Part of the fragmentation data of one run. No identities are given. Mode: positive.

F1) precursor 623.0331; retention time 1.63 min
Peak m/z Abundance
1 623.030 88
2 558.016 32
3 541.007 12
4 540.005 100
5 478.992 6
6 477.988 39
7 475.994 27
8 457.984 6
9 455.984 20
10 415.971 12
11 413.975 14
12 393.971 25
13 353.954 5
14 351.957 8
15 331.950 10
16 329.960 5
17 289.944 9
18 269.934 6

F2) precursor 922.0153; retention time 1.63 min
Peak m/z Abundance
1 922.008 100
2 790.008 4
3 677.957 4
4 243.922 3

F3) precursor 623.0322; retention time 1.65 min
Peak m/z Abundance
1 623.032 92
2 558.020 35
3 541.010 11
4 540.006 100
5 477.990 42
6 475.991 20
7 457.978 5
8 455.988 20
9 415.971 15
10 413.977 15
11 395.961 6
12 393.969 22
13 353.956 6
14 351.958 9
15 331.956 12
16 289.942 10
17 269.936 5
18 125.990 5

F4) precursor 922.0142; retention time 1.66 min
Peak m/z Abundance
1 922.017 100
2 789.968 5
3 677.986 8
4 648.836 4
5 489.047 4

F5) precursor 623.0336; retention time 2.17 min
Peak m/z Abundance
1 623.032 98
2 559.020 5
3 558.015 31
4 541.010 14
5 540.006 100
6 478.986 5
7 477.990 35
8 475.994 26
9 457.984 7
10 455.985 20
11 415.970 14
12 413.974 15
13 393.970 24
14 353.956 5
15 351.958 6
16 331.952 12
17 291.935 5
18 289.943 6

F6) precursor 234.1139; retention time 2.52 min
Peak m/z Abundance
1 217.106 10
2 216.101 32
3 189.112 21
4 188.139 6
5 188.106 100
6 159.100 6
7 158.098 4
8 144.150 5

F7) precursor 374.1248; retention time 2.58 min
Peak m/z Abundance
1 332.122 5
2 268.031 4
3 244.090 5
4 244.037 5
5 231.096 26
6 204.110 16
7 204.081 4
8 203.108 100
9 187.108 5
10 186.103 7
11 185.097 6
12 176.114 15
13 175.112 95
14 161.097 20
15 160.051 5
16 157.105 8
17 147.076 5
18 126.028 5

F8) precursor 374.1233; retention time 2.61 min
Peak m/z Abundance
1 334.054 4
2 231.100 12
3 204.107 8
4 203.105 55
5 203.059 6
6 187.102 4
7 185.094 9
8 176.118 7
9 175.111 100

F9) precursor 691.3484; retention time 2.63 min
Peak m/z Abundance
1 622.074 6
2 621.992 6
3 602.009 7
4 549.479 7
5 540.011 8
6 433.045 6
7 414.258 9
8 413.261 40
9 412.070 6
10 342.122 6
11 327.101 6
12 319.077 10
13 302.156 6
14 302.070 11
15 301.072 100
16 301.000 14
17 231.105 6
18 189.017 9

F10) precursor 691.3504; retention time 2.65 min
Peak m/z Abundance
1 603.024 6
2 509.960 5
3 431.267 5
4 431.041 5
5 430.089 9
6 430.049 6
7 414.273 12
8 413.271 39
9 413.120 5
10 412.740 4
11 412.049 5
12 319.090 4
13 302.074 6
14 301.142 12
15 301.071 100
16 146.072 9
17 138.055 5

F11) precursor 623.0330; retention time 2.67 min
Peak m/z Abundance
1 623.032 93
2 558.017 33
3 541.010 8
4 540.005 100
5 477.991 39
6 477.001 5
7 475.995 24
8 457.988 6
9 455.985 18
10 415.972 12
11 413.975 17
12 393.970 25
13 373.960 5
14 351.958 6
15 331.954 11
16 291.939 5
17 290.928 5
18 289.944 9

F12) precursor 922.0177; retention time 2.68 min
Peak m/z Abundance
1 922.015 100
2 590.149 3
3 560.978 4
4 453.971 3
5 420.186 3
6 418.077 8
7 342.098 4
8 303.071 10
9 302.082 16
10 301.120 3
11 301.072 66

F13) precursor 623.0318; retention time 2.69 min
Peak m/z Abundance
1 623.032 98
2 558.014 36
3 541.006 14
4 540.006 100
5 478.991 7
6 477.990 39
7 475.993 23
8 457.983 7
9 455.985 21
10 415.975 17
11 413.976 20
12 395.967 7
13 393.971 25
14 351.961 11
15 331.951 14
16 289.942 9
17 287.946 6
18 125.992 6

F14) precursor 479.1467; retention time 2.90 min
Peak m/z Abundance
1 463.109 26
2 417.160 10
3 373.129 19
4 356.101 8
5 354.133 60
6 354.071 8
7 312.126 24
8 256.995 8
9 247.151 10
10 246.143 27
11 246.077 9
12 229.118 25
13 228.098 10
14 218.056 9
15 161.139 8
16 150.000 9
17 149.007 9
18 148.003 100

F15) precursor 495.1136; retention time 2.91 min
Peak m/z Abundance
1 495.117 10
2 411.126 6
3 390.094 6
4 389.113 14
5 389.089 15
6 388.106 100
7 388.028 6
8 372.118 6
9 370.099 25
10 370.058 7
11 347.096 8
12 346.100 22
13 328.090 8
14 277.032 12
15 197.082 16
16 182.056 6
17 169.089 6
18 148.000 13

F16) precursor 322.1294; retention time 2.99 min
Peak m/z Abundance
1 247.085 7
2 205.073 6
3 179.107 41
4 168.081 5
5 161.099 6
6 159.077 6
7 152.116 7
8 151.111 100
9 149.099 7
10 148.080 6
11 137.090 13
12 135.088 6
13 133.070 5
14 131.085 5
15 126.023 9
16 123.118 7
17 109.045 6
18 108.090 6

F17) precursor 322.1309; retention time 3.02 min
Peak m/z Abundance
1 189.095 4
2 180.109 7
3 179.106 24
4 165.068 5
5 164.072 13
6 164.047 5
7 152.114 8
8 151.112 100
9 151.074 7
10 137.094 8
11 136.073 6
12 134.101 5
13 133.103 5
14 126.021 18
15 119.086 4
16 117.072 5
17 109.102 8
18 108.009 5

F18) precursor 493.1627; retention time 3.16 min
Peak m/z Abundance
1 477.130 5
2 403.129 5
3 402.121 8
4 387.141 4
5 370.156 5
6 369.152 7
7 368.147 41
8 326.139 35
9 261.150 5
10 260.162 30
11 243.133 20
12 218.050 11
13 148.005 100

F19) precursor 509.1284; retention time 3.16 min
Peak m/z Abundance
1 509.132 9
2 425.141 5
3 404.121 7
4 403.123 18
5 402.127 100
6 402.029 5
7 385.122 7
8 384.113 31
9 368.150 4
10 360.112 12
11 342.101 5

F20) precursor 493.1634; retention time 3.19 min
Peak m/z Abundance
1 369.159 15
2 368.149 35
3 330.137 12
4 326.135 32
5 261.162 8
6 260.162 37
7 243.138 30
8 243.101 9
9 241.098 13
10 215.099 8
11 213.105 12
12 205.120 10
13 187.117 14
14 177.122 17
15 159.114 11
16 149.007 10
17 148.004 100
18 126.021 15

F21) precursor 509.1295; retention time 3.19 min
Peak m/z Abundance
1 425.142 7
2 404.114 5
3 403.125 25
4 402.127 100
5 385.121 8
6 384.116 17
7 368.149 7
8 360.113 16
9 342.105 5
10 260.161 4
11 184.079 8
12 152.077 5
13 148.004 6

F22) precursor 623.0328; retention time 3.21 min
Peak m/z Abundance
1 623.033 90
2 558.018 36
3 541.008 13
4 540.006 100
5 477.989 38
6 475.993 22
7 457.978 8
8 455.989 19
9 415.974 15
10 413.976 14
11 393.971 27
12 391.973 5
13 351.958 11
14 331.955 13
15 329.954 5
16 291.938 6
17 289.942 7
18 269.939 5

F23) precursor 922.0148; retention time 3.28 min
Peak m/z Abundance
1 922.017 100
2 790.002 5
3 606.188 4
4 481.105 4
5 401.100 4
6 350.198 4
7 301.118 11
8 259.083 4
9 104.111 4

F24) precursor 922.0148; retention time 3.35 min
Peak m/z Abundance
1 922.013 100
2 820.682 3
3 605.261 3
4 568.179 3
5 547.084 3
6 537.125 3
7 462.080 3
8 380.108 4
9 301.105 3
10 280.066 3

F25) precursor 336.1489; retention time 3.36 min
Peak m/z Abundance
1 292.132 10
2 275.134 12
3 274.124 18
4 182.085 6
5 164.069 100
6 163.117 9
7 151.110 10
8 149.098 12
9 147.119 22
10 145.056 8
11 136.079 37
12 131.085 7
13 126.021 27
14 125.063 8
15 119.083 10
16 107.084 9
17 107.054 6
18 105.067 7

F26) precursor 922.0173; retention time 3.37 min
Peak m/z Abundance
1 922.016 100
2 789.975 4
3 752.224 4
4 711.152 3
5 537.117 5
6 534.188 4
7 533.101 5
8 533.067 4
9 519.146 4
10 469.947 4
11 429.163 4
12 410.138 4
13 346.175 3
14 302.129 5
15 222.051 4
16 217.083 3
17 104.079 6

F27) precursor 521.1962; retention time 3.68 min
Peak m/z Abundance
1 521.197 5
2 430.158 4
3 397.181 12
4 396.179 41
5 355.170 5
6 354.172 19
7 332.222 5
8 331.226 6
9 331.202 4
10 289.198 6
11 288.192 21
12 272.168 7
13 271.199 8
14 271.163 16
15 270.180 4
16 184.075 9
17 150.002 6
18 148.004 100

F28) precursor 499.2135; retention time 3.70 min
Peak m/z Abundance
1 374.200 20
2 356.190 13
3 332.190 29
4 250.189 16
5 249.183 100
6 231.174 19
7 221.187 31
8 213.163 21
9 207.175 18
10 203.177 11
11 189.164 12
12 151.113 10
13 147.118 12
14 145.100 10
15 137.096 11
16 133.098 8
17 126.022 74
18 119.084 8

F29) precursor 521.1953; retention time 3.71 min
Peak m/z Abundance
1 397.190 14
2 396.182 35
3 354.165 27
4 347.223 28
5 331.217 40
6 329.215 27
7 313.208 30
8 311.199 17
9 295.201 23
10 288.193 32
11 271.208 28
12 271.166 32
13 253.157 13
14 227.180 11
15 148.005 100
16 145.103 19
17 141.016 13
18 126.023 14

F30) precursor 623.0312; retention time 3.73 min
Peak m/z Abundance
1 623.030 91
2 558.017 39
3 541.007 14
4 540.006 100
5 478.979 6
6 477.988 41
7 475.994 27
8 457.986 7
9 455.987 20
10 415.970 13
11 413.978 19
12 393.967 25
13 353.956 6
14 351.961 9
15 331.952 15
16 289.943 9
17 287.947 6
18 125.993 6

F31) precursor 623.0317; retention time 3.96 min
Peak m/z Abundance
1 623.033 94
2 558.018 36
3 541.007 12
4 540.007 100
5 477.988 42
6 475.993 25
7 457.982 6
8 455.986 17
9 415.971 14
10 413.976 16
11 395.964 4
12 393.970 23
13 353.955 7
14 351.956 9
15 331.955 12
16 290.928 4
17 289.944 9
18 287.948 5

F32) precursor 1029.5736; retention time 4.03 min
Peak m/z Abundance
1 517.300 4
2 516.296 15
3 514.283 6
4 499.292 9
5 498.286 37
6 496.271 6
7 481.280 14
8 480.276 53
9 479.264 6
10 478.261 19
11 464.267 6
12 463.269 28
13 462.266 100
14 460.250 11
15 337.251 11
16 335.235 4

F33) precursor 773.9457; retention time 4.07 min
Peak m/z Abundance
1 516.296 10
2 499.289 8
3 498.286 27
4 481.279 12
5 480.276 41
6 464.267 9
7 463.269 29
8 462.265 100
9 337.250 15

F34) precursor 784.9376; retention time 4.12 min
Peak m/z Abundance
1 540.284 11
2 539.282 32
3 538.279 100
4 521.277 9
5 520.270 24
6 516.294 6
7 502.258 15
8 499.291 7
9 498.286 22
10 484.250 5
11 482.279 5
12 481.281 16
13 480.276 53
14 464.267 10
15 463.267 28
16 462.267 90
17 413.267 7
18 337.252 15

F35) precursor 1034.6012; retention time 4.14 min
Peak m/z Abundance
1 1031.593 5
2 517.301 4
3 516.297 14
4 499.290 11
5 498.286 34
6 482.277 6
7 481.280 21
8 480.276 66
9 464.267 10
10 463.270 32
11 462.266 100
12 337.251 13

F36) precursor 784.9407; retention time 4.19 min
Peak m/z Abundance
1 540.280 8
2 539.284 29
3 538.280 100
4 521.276 7
5 520.267 22
6 516.302 7
7 502.261 10
8 499.293 6
9 498.285 19
10 481.281 15
11 480.275 50
12 464.266 6
13 463.269 25
14 462.265 77
15 413.263 7
16 395.254 4
17 337.252 15

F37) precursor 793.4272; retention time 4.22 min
Peak m/z Abundance
1 560.263 10
2 554.245 7
3 539.286 7
4 538.283 34
5 518.236 6
6 516.306 8
7 500.213 13
8 499.291 9
9 498.287 23
10 482.272 10
11 481.277 23
12 480.275 81
13 464.268 11
14 463.269 26
15 462.265 100
16 338.254 6
17 337.252 18
18 275.102 6

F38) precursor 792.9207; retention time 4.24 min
Peak m/z Abundance
1 554.245 10
2 539.277 8
3 538.279 39
4 520.267 9
5 518.227 7
6 516.297 8
7 502.263 8
8 500.215 19
9 499.288 9
10 498.290 19
11 482.273 7
12 481.280 28
13 480.276 79
14 464.263 9
15 463.266 22
16 462.265 100
17 337.251 26
18 319.243 7

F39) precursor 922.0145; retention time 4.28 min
Peak m/z Abundance
1 922.016 100
2 789.990 4
3 622.000 2
4 554.262 2
5 498.268 2
6 481.235 2
7 480.259 4
8 463.271 2
9 462.264 4
10 462.216 3
11 337.262 2
12 335.250 2
13 316.166 2
14 302.145 2
15 297.199 2
16 182.064 3

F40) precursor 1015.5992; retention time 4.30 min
Peak m/z Abundance
1 516.304 4
2 499.277 6
3 498.289 12
4 486.286 4
5 483.279 5
6 482.284 17
7 481.281 27
8 480.276 100
9 466.286 5
10 465.283 22
11 464.281 73
12 463.268 12
13 462.268 48
14 337.247 11
15 126.025 6

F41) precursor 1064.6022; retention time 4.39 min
Peak m/z Abundance
1 984.649 6
2 517.299 8
3 516.297 26
4 499.289 10
5 498.287 41
6 482.282 6
7 481.278 29
8 480.276 100
9 464.270 5
10 463.264 14
11 462.264 49
12 451.340 5
13 434.330 6
14 433.327 22
15 416.318 5
16 415.319 19
17 337.249 6

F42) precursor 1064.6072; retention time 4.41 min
Peak m/z Abundance
1 538.285 7
2 520.270 4
3 517.303 9
4 516.297 30
5 499.291 9
6 498.287 30
7 482.274 10
8 481.280 28
9 480.277 100
10 464.270 4
11 463.270 10
12 462.265 31
13 433.332 11
14 415.317 11
15 337.251 6

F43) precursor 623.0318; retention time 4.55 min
Peak m/z Abundance
1 623.032 100
2 559.018 5
3 558.018 38
4 541.007 13
5 540.007 100
6 478.986 5
7 477.990 41
8 475.993 24
9 457.984 7
10 455.987 22
11 415.971 15
12 413.975 17
13 393.969 24
14 353.958 5
15 351.960 9
16 331.951 13
17 291.939 5
18 289.942 10

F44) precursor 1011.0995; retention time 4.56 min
Peak m/z Abundance
1 1000.610 7
2 999.609 9
3 524.292 7
4 523.289 26
5 522.285 83
6 516.298 5
7 504.275 8
8 501.306 5
9 500.303 15
10 498.284 7
11 484.295 5
12 483.296 11
13 482.293 44
14 480.277 10
15 466.283 9
16 465.285 32
17 464.282 100
18 462.263 7

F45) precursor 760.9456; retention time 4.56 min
Peak m/z Abundance
1 524.286 6
2 523.288 16
3 522.286 60
4 505.282 6
5 504.273 29
6 487.266 6
7 486.265 24
8 482.292 13
9 466.286 10
10 465.285 30
11 464.281 100

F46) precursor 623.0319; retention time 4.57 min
Peak m/z Abundance
1 623.032 86
2 558.016 32
3 541.008 12
4 540.005 100
5 478.982 5
6 477.989 40
7 475.992 24
8 457.984 7
9 455.986 22
10 415.972 14
11 413.975 16
12 393.968 23
13 373.966 5
14 353.955 5
15 351.957 9
16 331.956 13
17 329.958 5
18 289.945 8

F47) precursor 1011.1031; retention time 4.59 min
Peak m/z Abundance
1 1000.610 5
2 999.606 7
3 524.291 9
4 523.289 24
5 522.285 83
6 516.301 4
7 504.273 7
8 501.306 6
9 500.300 17
10 498.280 8
11 484.294 5
12 483.293 12
13 482.293 41
14 480.273 9
15 466.284 8
16 465.285 29
17 464.282 100
18 462.266 8

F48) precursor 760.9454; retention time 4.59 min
Peak m/z Abundance
1 524.283 6
2 523.289 20
3 522.282 63
4 505.282 9
5 504.276 26
6 487.264 7
7 486.261 19
8 482.295 14
9 466.280 10
10 465.287 31
11 464.280 100
12 462.261 4
13 148.006 6

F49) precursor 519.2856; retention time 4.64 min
Peak m/z Abundance
1 504.274 27
2 502.230 23
3 487.266 10
4 486.263 100
5 466.277 7
6 465.285 24
7 464.281 74
8 462.262 9
9 361.252 6
10 339.265 12
11 337.252 6
12 215.176 7
13 208.062 10
14 201.163 11
15 175.146 8
16 161.135 6
17 148.003 61
18 126.023 9

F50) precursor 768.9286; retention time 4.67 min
Peak m/z Abundance
1 545.273 5
2 544.265 10
3 538.259 5
4 523.292 8
5 522.282 28
6 504.274 12
7 502.228 5
8 500.298 9
9 486.265 7
10 482.297 10
11 466.284 11
12 465.279 29
13 464.282 100
14 433.329 5
15 397.281 4
16 339.269 6
17 126.024 5

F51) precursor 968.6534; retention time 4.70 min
Peak m/z Abundance
1 501.318 4
2 500.303 15
3 483.300 6
4 482.287 19
5 466.286 8
6 465.284 23
7 464.281 100
8 339.267 5

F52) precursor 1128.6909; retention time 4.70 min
Peak m/z Abundance
1 629.390 7
2 611.376 7
3 593.370 12
4 575.357 18
5 557.347 12
6 501.309 8
7 500.302 28
8 483.296 8
9 482.291 26
10 466.283 8
11 465.285 28
12 464.281 100
13 418.335 11
14 417.334 38
15 400.330 17
16 399.324 63
17 382.318 13
18 381.313 44

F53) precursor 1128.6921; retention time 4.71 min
Peak m/z Abundance
1 611.388 6
2 593.368 12
3 576.358 8
4 575.357 20
5 557.350 12
6 501.309 7
7 500.300 26
8 483.300 8
9 482.294 25
10 466.287 10
11 465.283 28
12 464.283 100
13 418.334 7
14 417.333 33
15 400.327 15
16 399.323 56
17 382.315 13
18 381.314 43

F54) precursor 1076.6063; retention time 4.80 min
Peak m/z Abundance
1 579.303 8
2 578.309 35
3 577.296 61
4 544.274 16
5 538.256 7
6 524.285 10
7 523.281 32
8 522.286 100
9 505.281 10
10 504.270 26
11 501.292 8
12 500.305 15
13 482.296 9
14 465.287 19
15 464.282 39
16 433.335 11
17 401.269 8
18 397.271 8

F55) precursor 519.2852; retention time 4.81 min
Peak m/z Abundance
1 504.275 52
2 502.236 10
3 487.264 11
4 486.264 100
5 465.285 17
6 464.277 50
7 463.274 9
8 462.274 13
9 397.271 32
10 361.251 10
11 342.302 9
12 339.267 18
13 337.250 12
14 227.141 7
15 201.164 6
16 175.149 6
17 148.005 63
18 126.023 8

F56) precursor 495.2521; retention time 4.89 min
Peak m/z Abundance
1 399.323 7
2 381.314 13
3 337.252 5
4 301.220 6
5 276.128 16
6 275.125 100
7 255.201 8
8 253.195 6
9 241.194 5
10 213.159 8
11 173.135 9
12 159.117 9
13 157.066 6
14 145.099 9
15 145.061 9
16 133.094 5
17 131.044 19
18 121.097 7

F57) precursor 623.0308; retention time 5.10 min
Peak m/z Abundance
1 623.032 98
2 621.359 11
3 558.016 39
4 541.014 9
5 540.005 100
6 477.989 47
7 475.995 28
8 457.983 11
9 455.988 20
10 445.328 26
11 415.968 14
12 413.977 19
13 393.967 28
14 373.960 7
15 353.957 7
16 351.960 8
17 331.951 11
18 289.939 7

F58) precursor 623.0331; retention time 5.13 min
Peak m/z Abundance
1 623.032 94
2 559.019 5
3 558.019 31
4 541.013 10
5 540.006 100
6 477.989 35
7 475.997 19
8 457.984 6
9 455.984 20
10 445.337 7
11 415.972 16
12 413.973 13
13 393.969 19
14 373.965 5
15 353.959 6
16 351.961 7
17 331.955 8
18 289.942 8

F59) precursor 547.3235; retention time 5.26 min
Peak m/z Abundance
1 547.321 17
2 545.285 5
3 544.263 8
4 372.252 6
5 371.260 12
6 217.034 5
7 200.028 5
8 199.021 100
9 198.988 7
10 184.075 6
11 181.007 5
12 163.002 11

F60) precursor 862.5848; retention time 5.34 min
Peak m/z Abundance
1 488.305 4
2 487.301 12
3 468.298 12
4 467.304 30
5 466.297 100
6 341.284 9
7 323.272 6
8 184.069 5
9 126.020 7

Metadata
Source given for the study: animalia
MS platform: maXis
Preparation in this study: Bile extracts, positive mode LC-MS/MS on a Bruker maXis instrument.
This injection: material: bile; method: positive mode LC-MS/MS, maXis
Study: Bile Extracts from over 1600 animals Positive mode
Accession: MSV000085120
